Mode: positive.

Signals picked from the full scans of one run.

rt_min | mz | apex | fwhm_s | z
16.53 | 619.424 | 4.9e1 | 5 | -
16.54 | 410.341 | 1.3e2 | 44 | -
16.54 | 661.472 | 1.3e2 | 10 | -
16.54 | 466.405 | 1.1e2 | 6 | -
16.54 | 660.610 | 1.1e2 | 35 | -
16.54 | 714.543 | 1.0e2 | 6 | -
16.54 | 584.471 | 9.7e1 | 3 | -
16.54 | 476.400 | 7.8e1 | 21 | -
16.54 | 488.392 | 7.2e1 | 14 | -
16.54 | 435.355 | 6.9e1 | 3 | -
16.54 | 747.536 | 6.2e1 | 3 | -
16.54 | 354.279 | 6.0e1 | 11 | -
16.54 | 925.238 | 5.4e1 | 8 | 1
16.54 | 751.501 | 5.2e1 | 6 | -
16.54 | 630.452 | 5.1e1 | 6 | -
16.54 | 659.608 | 5.0e1 | 9 | -
16.54 | 927.221 | 4.7e1 | 7 | -
16.54 | 628.178 | 3.4e1 | 4 | -
16.55 | 556.435 | 1.4e2 | 9 | -
16.55 | 626.515 | 1.3e2 | 4 | -
16.55 | 532.458 | 1.3e2 | 5 | -
16.55 | 535.472 | 1.2e2 | 8 | -
16.55 | 621.569 | 1.1e2 | 3 | -
16.55 | 479.407 | 1.1e2 | 13 | -
16.55 | 616.448 | 9.1e1 | 10 | -
16.55 | 449.372 | 8.9e1 | 3 | -
16.55 | 735.428 | 8.9e1 | 6 | 1
16.55 | 635.601 | 8.4e1 | 7 | -
16.55 | 519.450 | 8.2e1 | 6 | -
16.55 | 726.589 | 7.0e1 | 4 | -
16.55 | 697.566 | 5.3e1 | 6 | -
16.55 | 702.678 | 4.6e1 | 7 | -
16.56 | 616.555 | 1.3e2 | 11 | -
16.56 | 605.542 | 1.2e2 | 6 | -
16.56 | 659.506 | 1.0e2 | 8 | -
16.56 | 381.315 | 7.0e1 | 6 | -
16.56 | 555.552 | 6.8e1 | 12 | -
16.56 | 500.500 | 4.1e1 | 4 | -
16.56 | 338.330 | 3.8e1 | 7 | -
16.56 | 627.190 | 3.6e1 | 4 | -
16.57 | 670.557 | 1.4e2 | 12 | 1
16.57 | 615.486 | 1.2e2 | 4 | -
16.57 | 589.526 | 1.1e2 | 4 | -
16.57 | 619.570 | 1.0e2 | 4 | -
16.57 | 666.658 | 8.3e1 | 10 | -
16.57 | 687.607 | 5.5e1 | 6 | -
16.57 | 713.574 | 5.4e1 | 4 | -
16.57 | 625.617 | 4.8e1 | 4 | -
16.57 | 389.275 | 4.5e1 | 9 | -
16.57 | 407.322 | 4.4e1 | 6 | -
16.57 | 140.996 | 3.7e1 | 5 | -
16.57 | 625.180 | 1.3e2 | 8 | -
16.57 | 582.474 | 9.8e1 | 6 | -
16.57 | 611.506 | 8.2e1 | 8 | -
16.57 | 749.536 | 7.2e1 | 5 | -
16.57 | 489.408 | 5.9e1 | 4 | -
16.57 | 837.556 | 5.8e1 | 6 | -
16.57 | 795.522 | 4.8e1 | 6 | -
16.57 | 409.347 | 4.3e1 | 12 | -
16.58 | 561.492 | 1.2e2 | 20 | -
16.58 | 667.177 | 1.0e2 | 4 | -
16.58 | 527.419 | 9.7e1 | 11 | -
16.58 | 493.427 | 9.3e1 | 7 | -
16.58 | 599.485 | 9.1e1 | 7 | -
16.58 | 603.538 | 9.1e1 | 5 | -
16.58 | 443.324 | 8.5e1 | 20 | -
16.58 | 678.652 | 8.3e1 | 9 | -
16.58 | 688.645 | 7.1e1 | 7 | -
16.58 | 668.190 | 6.9e1 | 4 | -
16.58 | 669.181 | 6.7e1 | 4 | -
16.58 | 618.450 | 6.0e1 | 5 | -
16.58 | 692.684 | 5.4e1 | 4 | -
16.58 | 434.354 | 4.9e1 | 6 | -
16.58 | 633.425 | 4.7e1 | 5 | -
16.58 | 679.434 | 4.0e1 | 6 | -
16.58 | 674.479 | 3.8e1 | 7 | -
16.59 | 601.496 | 1.2e2 | 5 | -
16.59 | 626.181 | 1.0e2 | 9 | -
16.59 | 478.417 | 9.9e1 | 10 | -
16.59 | 640.543 | 9.9e1 | 7 | -
16.59 | 563.514 | 9.4e1 | 5 | -
16.59 | 664.646 | 8.6e1 | 5 | -
16.59 | 439.380 | 7.3e1 | 4 | -
16.59 | 426.386 | 5.2e1 | 12 | -
16.59 | 541.541 | 4.7e1 | 8 | -
16.59 | 336.292 | 4.5e1 | 5 | -
16.59 | 716.674 | 4.3e1 | 7 | -
16.59 | 368.292 | 4.2e1 | 3 | -
16.59 | 655.197 | 3.7e1 | 5 | -
16.59 | 731.575 | 3.7e1 | 4 | -
16.60 | 579.543 | 1.2e2 | 5 | -
16.60 | 452.394 | 1.1e2 | 13 | -
16.60 | 465.398 | 1.0e2 | 10 | -
16.60 | 491.408 | 9.6e1 | 10 | -
16.60 | 583.465 | 8.0e1 | 5 | -
16.60 | 641.522 | 7.3e1 | 6 | -
16.60 | 313.228 | 5.7e1 | 5 | -
16.60 | 433.340 | 5.0e1 | 10 | -
16.60 | 345.239 | 4.4e1 | 4 | -
16.60 | 413.268 | 4.3e1 | 3 | -
16.61 | 565.513 | 1.4e2 | 5 | -
16.61 | 512.397 | 1.2e2 | 24 | -
16.61 | 598.507 | 1.1e2 | 5 | -
16.61 | 457.338 | 6.2e1 | 16 | -
16.61 | 484.470 | 5.5e1 | 8 | -
16.61 | 638.520 | 4.8e1 | 7 | -
16.61 | 511.383 | 4.5e1 | 4 | -
16.62 | 530.430 | 1.2e2 | 9 | -
16.62 | 509.465 | 9.9e1 | 13 | -
16.62 | 575.507 | 8.9e1 | 9 | -
16.62 | 644.470 | 6.5e1 | 12 | -
16.62 | 661.609 | 6.0e1 | 4 | -
16.62 | 470.450 | 6.0e1 | 4 | -
16.62 | 595.467 | 4.7e1 | 4 | -
16.62 | 628.172 | 3.9e1 | 4 | -
16.62 | 532.454 | 1.4e2 | 5 | -
16.62 | 521.458 | 1.2e2 | 6 | -
16.62 | 459.339 | 9.0e1 | 16 | -
16.62 | 464.406 | 8.8e1 | 8 | -
16.62 | 654.194 | 5.1e1 | 4 | -
16.62 | 787.256 | 4.8e1 | 3 | -
16.62 | 717.534 | 4.7e1 | 4 | -
16.62 | 412.371 | 4.4e1 | 9 | -
16.62 | 730.685 | 3.5e1 | 3 | -
16.63 | 557.441 | 1.0e2 | 12 | -
16.63 | 437.364 | 9.1e1 | 6 | -
16.63 | 744.556 | 8.8e1 | 4 | -
16.63 | 597.589 | 6.0e1 | 8 | -
16.63 | 554.427 | 5.9e1 | 6 | -
16.63 | 716.524 | 4.8e1 | 4 | -
16.63 | 704.516 | 4.3e1 | 3 | -
16.63 | 444.340 | 3.9e1 | 4 | -
16.63 | 349.287 | 3.8e1 | 9 | -
16.64 | 591.528 | 1.1e2 | 5 | -
16.64 | 589.502 | 1.1e2 | 3 | -
16.64 | 627.517 | 9.6e1 | 10 | -
16.64 | 501.385 | 8.8e1 | 10 | -
16.64 | 397.322 | 8.4e1 | 3 | -
16.64 | 517.426 | 7.9e1 | 4 | -
16.64 | 533.359 | 6.5e1 | 5 | -
16.64 | 421.339 | 5.8e1 | 7 | -
16.64 | 406.355 | 4.6e1 | 4 | -
16.65 | 602.533 | 1.4e2 | 5 | -
16.65 | 379.296 | 1.2e2 | 23 | -
16.65 | 591.541 | 1.2e2 | 14 | -
16.65 | 487.365 | 1.1e2 | 10 | -
16.65 | 450.390 | 1.1e2 | 7 | -
16.65 | 626.536 | 1.1e2 | 5 | -
16.65 | 641.541 | 7.9e1 | 4 | -
16.65 | 439.376 | 7.5e1 | 4 | -
16.65 | 617.568 | 7.0e1 | 5 | -
16.65 | 217.103 | 5.5e1 | 7 | -
16.65 | 542.546 | 4.9e1 | 14 | -
16.65 | 402.292 | 4.9e1 | 7 | -
16.65 | 407.326 | 4.4e1 | 4 | -
16.65 | 729.578 | 4.1e1 | 5 | -
16.66 | 613.500 | 1.1e2 | 8 | -
16.66 | 662.627 | 1.1e2 | 11 | -
16.66 | 422.338 | 9.5e1 | 4 | -
16.66 | 596.483 | 7.2e1 | 11 | -
16.66 | 419.343 | 5.8e1 | 5 | -
16.66 | 798.570 | 5.8e1 | 3 | -
16.66 | 427.375 | 5.5e1 | 5 | -
16.66 | 651.640 | 4.6e1 | 3 | -
16.66 | 643.583 | 4.5e1 | 3 | -
16.66 | 689.646 | 3.8e1 | 4 | -
16.66 | 714.664 | 3.7e1 | 5 | -
16.67 | 167.033 | 1.4e2 | 5 | -
16.67 | 415.286 | 9.7e1 | 7 | -
16.67 | 429.233 | 9.2e1 | 3 | -
16.67 | 261.146 | 8.9e1 | 4 | -
16.67 | 690.655 | 6.5e1 | 9 | -
16.67 | 513.506 | 4.5e1 | 4 | -
16.67 | 353.291 | 3.6e1 | 9 | -
16.68 | 463.384 | 1.0e2 | 15 | -
16.68 | 451.385 | 1.0e2 | 4 | -
16.68 | 640.559 | 9.1e1 | 2 | -
16.68 | 527.423 | 8.2e1 | 3 | -
16.68 | 533.350 | 6.2e1 | 5 | -
16.68 | 583.568 | 6.1e1 | 5 | -
16.68 | 471.363 | 5.5e1 | 5 | -
16.68 | 706.684 | 5.1e1 | 9 | -
16.68 | 789.577 | 4.8e1 | 5 | -
16.68 | 718.687 | 4.1e1 | 6 | -
16.68 | 357.253 | 1.3e2 | 63 | -
16.68 | 466.413 | 1.2e2 | 18 | -
16.68 | 540.427 | 7.8e1 | 10 | -
16.68 | 541.428 | 7.8e1 | 9 | -
16.68 | 783.547 | 7.6e1 | 4 | -
16.68 | 647.600 | 7.1e1 | 4 | -
16.68 | 793.547 | 6.0e1 | 12 | -
16.68 | 754.643 | 4.7e1 | 3 | -
16.69 | 452.391 | 1.0e2 | 3 | -
16.69 | 650.620 | 9.3e1 | 6 | -
16.69 | 584.468 | 9.2e1 | 6 | -
16.69 | 465.393 | 9.2e1 | 7 | -
16.69 | 397.329 | 7.2e1 | 5 | -
16.69 | 448.370 | 6.1e1 | 4 | -
16.69 | 367.305 | 5.8e1 | 6 | -
16.69 | 760.573 | 3.7e1 | 4 | -
